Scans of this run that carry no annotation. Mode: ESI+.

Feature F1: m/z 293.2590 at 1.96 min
(102.091 347), (120.081 233), (120.977 335),
(121.086 281), (123.045 245), (133.063 233),
(139.040 999), (140.041 299), (143.048 293),
(146.063 191), (153.055 209), (159.934 329),
(160.138 568), (161.058 203), (161.134 251),
(165.053 215), (166.082 120), (169.926 221),
(171.139 269), (181.052 317), (182.088 317),
(195.874 185), (207.073 293), (208.059 275),
(210.862 191), (215.027 90), (235.967 203),
(242.936 138), (245.951 335), (246.136 287),
(273.219 233), (274.225 275), (275.223 293),
(277.181 215), (291.085 861), (291.122 167)

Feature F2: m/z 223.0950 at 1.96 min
(100.994 175), (101.940 138), (133.010 127),
(135.028 160), (137.006 82), (141.932 127),
(147.085 157), (152.969 104), (168.902 138),
(172.120 108), (176.072 164), (183.029 198),
(189.096 194), (190.134 101), (200.094 145),
(205.034 130), (205.082 104), (207.059 119),
(207.133 160), (214.065 198), (221.075 294),
(223.093 999)

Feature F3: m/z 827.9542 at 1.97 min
(307.046 117), (307.179 134), (318.051 213),
(328.020 125), (337.129 142), (422.235 150),
(455.151 134), (466.996 155), (502.848 113),
(508.011 176), (516.909 117), (525.925 138),
(529.212 109), (537.937 180), (538.930 109),
(570.281 196), (581.939 125), (598.676 134),
(677.770 146), (695.941 163), (712.402 100),
(713.662 188), (715.694 96), (716.940 150),
(717.367 150), (724.522 201), (745.602 176),
(745.983 205), (758.943 213), (785.661 171),
(807.018 121), (814.004 117), (820.291 159),
(821.037 163), (825.966 999), (827.965 861)

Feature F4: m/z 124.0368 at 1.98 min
(94.057 571), (106.074 401), (107.089 598),
(122.095 999), (122.157 62)

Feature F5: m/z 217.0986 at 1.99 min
(97.988 165), (117.056 220), (125.986 261),
(127.076 179), (141.056 206), (142.126 266),
(144.080 197), (145.067 298), (145.088 156),
(146.085 252), (150.010 156), (163.059 96),
(163.113 215), (165.099 170), (170.981 220),
(173.976 280), (174.988 156), (175.009 142),
(176.933 115), (178.119 156), (178.994 160),
(183.103 999), (186.062 220), (197.104 142),
(198.080 243), (199.068 50), (199.132 215),
(200.071 174), (201.113 165), (202.129 202),
(211.021 234)

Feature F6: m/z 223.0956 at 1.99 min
(93.089 268), (101.082 238), (123.015 309),
(141.091 274), (164.095 285), (170.973 232),
(176.072 250), (177.013 285), (187.049 291),
(209.031 161), (221.083 380), (221.145 196),
(223.094 999)

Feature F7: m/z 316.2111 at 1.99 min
(123.114 430), (147.121 462), (149.068 462),
(155.006 398), (189.022 559), (194.057 569),
(197.082 419), (216.123 999), (223.094 419),
(224.088 64), (226.121 365), (230.001 483),
(243.175 451), (244.219 398), (244.994 279),
(255.999 483), (276.251 54), (282.883 430),
(283.167 537), (298.056 322), (314.304 451),
(316.213 945)

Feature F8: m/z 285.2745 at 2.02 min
(99.077 476), (103.078 547), (131.107 476),
(149.134 583), (151.013 523), (158.986 773),
(171.001 404), (174.033 571), (181.993 500),
(196.967 523), (202.134 357), (213.186 428),
(223.090 500), (223.094 999), (225.075 440),
(225.108 535), (239.161 333), (249.173 452),
(260.990 464), (267.200 571), (283.146 452),
(283.155 571), (283.170 500)

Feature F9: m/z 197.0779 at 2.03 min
(116.976 543), (130.891 521), (133.084 413),
(159.021 597), (162.800 152), (177.005 652),
(181.079 478), (195.100 586), (195.120 999)

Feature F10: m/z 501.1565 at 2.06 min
(137.056 142), (144.086 230), (147.085 103),
(158.936 130), (165.053 210), (173.984 149),
(179.076 161), (183.099 218), (221.045 210),
(243.126 184), (262.043 168), (267.021 115),
(267.112 168), (269.012 161), (278.970 130),
(287.021 184), (299.156 157), (369.104 138),
(387.257 134), (398.225 142), (405.098 96),
(411.245 172), (415.068 130), (431.048 157),
(438.217 161), (441.289 126), (462.226 199),
(463.087 153), (480.254 119), (483.145 115),
(485.089 161), (493.153 84), (498.137 188),
(498.670 92), (499.124 153), (501.164 999)

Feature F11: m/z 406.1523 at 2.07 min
(104.073 555), (119.909 55), (123.054 544),
(151.044 544), (175.969 211), (215.073 389),
(239.093 500), (276.092 289), (289.711 67),
(303.082 999), (304.085 322), (305.180 533),
(323.873 433), (338.124 433), (344.119 544),
(348.166 333), (363.205 389), (387.242 477),
(388.159 522), (388.233 555), (403.121 233),
(404.153 677), (404.217 255), (404.277 178)

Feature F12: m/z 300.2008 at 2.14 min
(94.044 322), (101.962 195), (105.072 449),
(110.975 381), (122.036 898), (137.061 999),
(137.141 347), (143.084 466), (165.980 372),
(184.969 364), (191.000 288), (195.093 440),
(195.114 313), (211.056 339), (213.044 474),
(219.093 254), (222.088 305), (230.056 254),
(235.036 347), (237.183 144), (240.097 330),
(249.114 296), (251.125 364), (253.116 322),
(257.191 347), (257.245 466), (259.004 440),
(259.071 440), (261.985 305), (268.076 330),
(271.098 161), (273.104 203), (283.179 728),
(285.177 203)

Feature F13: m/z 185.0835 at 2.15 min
(82.038 44), (83.092 257), (97.969 136),
(100.986 132), (105.945 144), (110.035 132),
(111.082 209), (113.964 148), (114.951 120),
(119.091 160), (123.083 317), (125.063 193),
(137.094 128), (139.042 152), (139.077 197),
(141.959 229), (142.963 144), (149.097 197),
(151.077 144), (153.053 313), (154.062 197),
(155.036 213), (155.107 169), (159.971 165),
(164.044 177), (165.012 140), (165.094 237),
(166.100 205), (168.073 152), (169.055 185),
(169.093 381), (170.092 165), (174.026 173),
(183.066 156), (183.103 501), (185.082 999)

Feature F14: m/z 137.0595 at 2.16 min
(76.092 406), (107.070 475), (118.952 129),
(129.936 109), (132.900 49), (137.063 999)

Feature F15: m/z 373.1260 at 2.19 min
(86.000 338), (122.036 257), (142.953 304),
(144.978 283), (185.078 243), (203.131 257),
(210.019 257), (227.182 371), (235.060 310),
(241.079 257), (265.044 290), (276.059 263),
(309.163 216), (309.278 257), (313.066 189),
(355.073 250), (356.177 277), (357.229 175),
(366.874 74), (373.125 999)

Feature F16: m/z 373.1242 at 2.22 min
(185.086 209), (189.134 163), (217.077 256),
(257.016 163), (263.159 190), (285.281 177),
(309.156 228), (311.010 125), (311.189 153),
(323.233 149), (325.907 70), (326.112 232),
(344.134 200), (357.207 130), (373.122 999)

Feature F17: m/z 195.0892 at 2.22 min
(110.071 254), (133.068 325), (133.088 436),
(136.076 341), (138.065 230), (151.040 357),
(156.965 87), (165.127 357), (167.105 396),
(179.071 333), (181.047 333), (192.980 254),
(195.089 999)

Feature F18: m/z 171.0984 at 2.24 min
(90.004 47), (130.011 124), (152.971 140),
(154.121 175), (155.108 167), (169.050 171),
(171.097 999)

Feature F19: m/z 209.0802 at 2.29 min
(122.831 40), (136.050 392), (151.038 304),
(152.082 288), (163.021 256), (167.066 248),
(167.872 136), (169.832 144), (172.120 384),
(177.055 240), (185.048 296), (191.099 288),
(207.068 352), (209.079 999)

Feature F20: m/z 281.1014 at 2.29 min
(97.033 699), (122.036 462), (125.054 749),
(127.038 475), (129.053 400), (141.068 500),
(147.049 549), (147.139 337), (191.107 200),
(192.794 212), (202.047 674), (211.056 649),
(214.059 475), (215.038 412), (217.130 624),
(220.099 350), (220.935 425), (221.089 462),
(223.005 425), (223.097 999), (233.057 762),
(235.103 437), (237.109 687), (238.115 400),
(241.014 537), (242.053 387), (245.222 637),
(247.136 437), (247.245 412), (261.135 212),
(263.091 250), (263.236 587), (265.174 487),
(267.994 712), (279.126 699), (281.101 624)

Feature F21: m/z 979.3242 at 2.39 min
(167.076 203), (195.106 198), (207.059 246),
(272.969 176), (275.045 230), (279.073 240),
(292.087 203), (309.058 235), (317.086 272),
(327.090 176), (338.959 267), (343.108 150),
(348.132 192), (383.078 342), (383.990 240),
(409.161 235), (488.083 208), (496.189 182),
(497.143 198), (501.157 999), (502.156 289),
(503.161 240), (547.716 208), (549.146 272),
(577.217 182), (634.084 214), (709.033 176),
(786.397 198), (829.201 235), (839.542 256),
(859.981 208), (885.103 192), (921.992 305),
(922.044 187), (928.091 150), (949.187 176)

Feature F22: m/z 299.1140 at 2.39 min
(110.069 489), (125.018 468), (128.045 478),
(136.896 425), (141.058 436), (141.172 244),
(145.124 585), (156.041 649), (157.135 362),
(171.108 415), (185.083 308), (194.054 404),
(206.930 563), (209.114 287), (215.062 553),
(223.049 436), (229.058 531), (231.135 489),
(239.237 404), (243.989 308), (250.066 510),
(250.145 436), (252.989 457), (257.244 223),
(259.014 649), (259.062 595), (261.142 425),
(263.059 468), (268.063 595), (278.983 468),
(281.095 553), (297.157 999), (297.184 606)

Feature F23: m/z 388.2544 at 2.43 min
(109.065 75), (123.048 122), (149.024 139),
(177.114 90), (189.118 100), (215.976 90),
(219.108 100), (221.139 109), (225.149 95),
(225.180 85), (254.041 105), (254.162 255),
(268.074 95), (276.949 85), (313.087 153),
(315.147 87), (327.202 124), (328.110 73),
(328.209 85), (328.669 119), (333.060 131),
(335.184 97), (336.822 83), (340.132 73),
(344.189 92), (358.106 109), (361.087 107),
(369.249 114), (370.190 73), (371.229 999),
(371.272 109), (372.226 270), (373.091 80),
(386.193 73), (386.220 78), (388.255 199)

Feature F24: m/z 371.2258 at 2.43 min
(105.068 417), (133.100 369), (149.143 262),
(177.113 999), (216.070 378), (217.964 388),
(275.088 340), (280.151 165), (283.016 359),
(283.063 349), (283.170 310), (307.102 437),
(309.155 427), (320.209 495), (327.198 213),
(337.195 301), (350.986 340), (361.110 213),
(364.150 97), (369.176 398), (369.226 320),
(369.333 359), (371.231 921)

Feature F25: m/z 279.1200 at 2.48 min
(93.110 252), (123.083 433), (124.971 346),
(130.057 393), (146.066 496), (149.027 378),
(175.127 338), (181.074 346), (199.096 362),
(203.143 244), (205.085 268), (208.037 370),
(237.023 346), (243.129 291), (261.125 315),
(263.233 94), (277.108 354), (279.122 999)

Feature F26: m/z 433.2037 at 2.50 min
(90.074 42), (151.038 39), (167.929 112),
(173.063 139), (209.071 48), (216.096 133),
(249.107 109), (265.161 106), (270.070 148),
(280.084 127), (281.058 87), (296.087 66),
(297.122 69), (302.865 154), (303.080 97),
(324.120 103), (326.062 115), (348.188 97),
(365.210 124), (365.997 27), (371.017 103),
(389.277 18), (389.430 39), (390.117 66),
(390.971 148), (391.187 72), (393.193 103),
(397.189 81), (402.809 121), (431.126 103),
(431.178 157), (431.238 106), (433.206 999)

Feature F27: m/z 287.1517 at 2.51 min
(102.020 279), (110.035 387), (114.097 324),
(115.054 423), (120.079 459), (121.051 414),
(137.063 342), (139.005 306), (141.084 297),
(143.103 369), (145.098 333), (149.129 414),
(163.077 504), (164.925 270), (167.070 999),
(168.933 297), (176.931 333), (183.099 315),
(196.079 378), (196.111 378), (207.030 378),
(209.114 351), (211.030 459), (213.119 351),
(229.223 405), (231.044 513), (231.080 477),
(243.039 405), (246.039 378), (249.023 333),
(253.211 603), (267.044 414), (267.167 423),
(285.126 279), (285.280 423), (287.149 360)

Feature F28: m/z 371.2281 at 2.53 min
(96.077 290), (102.054 165), (133.087 195),
(133.134 225), (134.089 290), (140.973 260),
(177.111 999), (191.096 189), (205.005 35),
(207.145 272), (221.139 219), (238.072 207),
(278.970 219), (298.345 30), (305.764 124),
(327.206 207), (334.085 248), (337.118 266),
(340.258 213), (351.165 183), (369.194 431),
(369.287 213), (371.231 355)

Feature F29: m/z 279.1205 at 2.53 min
(99.043 404), (120.079 776), (121.997 213),
(126.057 584), (128.065 436), (135.834 468),
(136.080 298), (137.062 425), (147.967 638),
(151.150 478), (158.994 553), (162.080 584),
(167.053 500), (174.104 468), (176.936 393),
(204.063 85), (213.076 553), (216.995 468),
(221.086 213), (226.136 393), (233.163 574),
(238.118 351), (243.116 595), (243.160 425),
(277.118 595), (277.174 563), (279.124 999)

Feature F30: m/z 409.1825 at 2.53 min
(97.029 500), (106.029 654), (120.079 654),
(124.036 392), (125.002 428), (135.084 523),
(188.125 392), (191.068 273), (196.058 500),
(209.071 487), (221.060 535), (231.126 369),
(250.077 606), (260.152 511), (264.076 464),
(269.090 583), (270.218 440), (304.044 523),
(305.162 583), (319.785 71), (323.247 666),
(339.908 250), (350.133 678), (369.069 416),
(384.923 511), (387.347 357), (405.931 416),
(407.192 856), (407.235 345), (407.268 333),
(407.336 678), (409.181 999)

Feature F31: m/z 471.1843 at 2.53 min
(133.100 168), (154.964 159), (155.065 197),
(157.936 216), (166.057 235), (209.083 423),
(219.064 235), (226.211 168), (233.078 183),
(238.038 245), (241.063 211), (261.135 178),
(269.087 230), (281.131 322), (283.142 192),
(289.160 178), (307.999 159), (308.076 230),
(330.287 235), (333.187 250), (343.230 288),
(367.194 187), (381.145 168), (408.847 168),
(414.266 202), (429.067 197), (431.131 168),
(455.250 360), (456.247 389), (458.136 178),
(459.790 230), (468.249 173), (469.162 163),
(469.226 192), (469.380 255), (471.185 999)

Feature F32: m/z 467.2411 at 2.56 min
(99.049 287), (108.903 206), (115.090 188),
(137.059 260), (167.030 193), (188.087 197),
(209.079 161), (212.104 161), (213.116 193),
(229.848 228), (233.115 170), (234.097 188),
(243.086 202), (253.072 242), (261.988 242),
(281.135 211), (282.110 175), (283.115 184),
(283.152 372), (287.154 367), (295.112 184),
(311.080 166), (321.100 331), (343.127 287),
(347.157 193), (350.174 184), (357.816 161),
(381.914 184), (393.391 170), (395.173 179),
(411.145 184), (432.922 166), (449.142 175),
(449.182 179), (464.184 193), (467.245 999)

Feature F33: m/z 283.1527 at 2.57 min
(116.961 97), (121.968 92), (125.103 86),
(135.119 106), (137.029 103), (143.077 88),
(148.098 88), (151.120 119), (153.094 68),
(155.108 108), (165.050 77), (185.121 117),
(187.174 68), (193.051 90), (199.104 73),
(204.928 103), (207.844 75), (222.090 121),
(223.103 128), (227.083 114), (229.082 75),
(230.047 128), (233.072 123), (242.075 81),
(243.076 112), (244.079 103), (247.167 81),
(247.242 62), (249.148 106), (251.106 114),
(265.142 251), (266.140 106), (268.069 112),
(275.121 92), (281.137 123), (283.149 999)

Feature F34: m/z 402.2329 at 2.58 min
(132.116 258), (147.044 397), (153.023 218),
(171.142 318), (177.124 351), (192.038 271),
(196.948 159), (199.129 291), (211.140 258),
(214.210 298), (215.146 298), (231.059 284),
(235.112 245), (238.066 324), (251.144 218),
(253.046 384), (253.113 238), (283.124 238),
(292.179 331), (300.173 271), (305.051 238),
(309.110 205), (340.187 165), (341.172 284),
(343.167 232), (354.088 265), (367.209 199),
(373.133 212), (375.142 225), (383.148 357),
(385.106 265), (385.211 999), (385.243 199),
(386.220 298), (391.298 199), (402.237 516)

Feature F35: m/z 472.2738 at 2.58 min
(111.048 348), (141.110 280), (164.047 333),
(207.070 303), (212.121 356), (217.080 250),
(234.085 795), (243.138 379), (255.919 257),
(291.173 235), (293.109 227), (311.034 235),
(313.010 242), (319.035 379), (321.207 204),
(323.225 280), (332.152 250), (332.984 242),
(339.182 204), (377.161 310), (377.961 363),
(386.118 363), (412.231 394), (413.258 288),
(418.180 288), (421.217 204), (452.116 250),
(455.254 772), (456.247 227), (457.242 340),
(469.123 333), (469.201 500), (470.189 348),
(470.219 340), (470.439 447), (472.278 999)

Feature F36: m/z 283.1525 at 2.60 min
(97.104 192), (111.082 129), (116.897 172),
(129.069 106), (143.091 155), (153.077 106),
(161.060 106), (162.065 141), (173.090 141),
(174.110 121), (176.968 175), (184.104 126),
(186.809 155), (209.077 118), (224.112 109),
(226.065 126), (228.074 164), (231.141 146),
(236.076 175), (242.082 184), (243.144 146),
(245.084 146), (247.136 146), (247.243 132),
(248.128 95), (248.276 201), (249.114 115),
(251.079 339), (253.081 132), (265.139 132),
(266.144 103), (267.135 109), (268.973 95),
(281.101 106), (281.131 327), (283.151 999)

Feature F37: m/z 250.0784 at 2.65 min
(107.048 162), (121.043 204), (131.116 241),
(145.112 73), (155.051 131), (169.086 199),
(169.983 199), (170.066 261), (171.001 178),
(174.990 330), (184.056 282), (184.883 324),
(185.037 251), (185.081 194), (189.052 178),
(193.062 125), (193.085 146), (215.056 214),
(215.108 183), (217.051 225), (248.063 309),
(248.132 267), (250.079 999)

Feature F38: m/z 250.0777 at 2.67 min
(98.990 564), (114.091 564), (120.062 451),
(136.045 644), (160.067 500), (185.040 741),
(189.101 983), (193.067 999), (197.845 97),
(198.050 838), (206.061 660), (211.131 500),
(215.143 483), (216.128 870), (217.143 580),
(231.038 709), (231.089 532), (233.112 580),
(233.166 935), (248.113 580), (248.201 596),
(250.077 919)

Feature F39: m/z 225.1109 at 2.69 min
(99.045 624), (107.007 624), (109.079 193),
(120.081 511), (124.039 624), (127.009 102),
(140.999 500), (141.960 681), (164.930 545),
(165.095 999), (165.132 420), (179.057 397),
(181.044 477), (190.889 295), (203.078 590),
(207.070 454), (209.083 454), (223.088 693),
(225.111 863)

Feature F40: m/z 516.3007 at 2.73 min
(121.027 92), (123.043 106), (133.086 89),
(134.830 85), (151.087 75), (177.119 84),
(195.064 71), (201.103 78), (221.131 71),
(261.135 118), (265.083 85), (269.136 78),
(270.132 90), (271.079 78), (287.143 82),
(287.180 66), (305.145 89), (311.020 87),
(320.035 73), (323.168 75), (325.943 80),
(327.202 82), (341.242 71), (357.049 87),
(375.108 94), (426.116 82), (444.720 80),
(451.109 71), (455.249 94), (496.136 96),
(499.274 999), (500.274 249), (500.361 94),
(503.263 77), (514.175 70), (516.304 245)

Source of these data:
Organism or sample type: Homo sapiens
Acquired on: maXis
Sample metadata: clinical group: healthy; material: skin swab; extract: ethanol-water (1:1); method: electrospray ionization (positive), C18 reverse phase, maXis Impact
Dataset: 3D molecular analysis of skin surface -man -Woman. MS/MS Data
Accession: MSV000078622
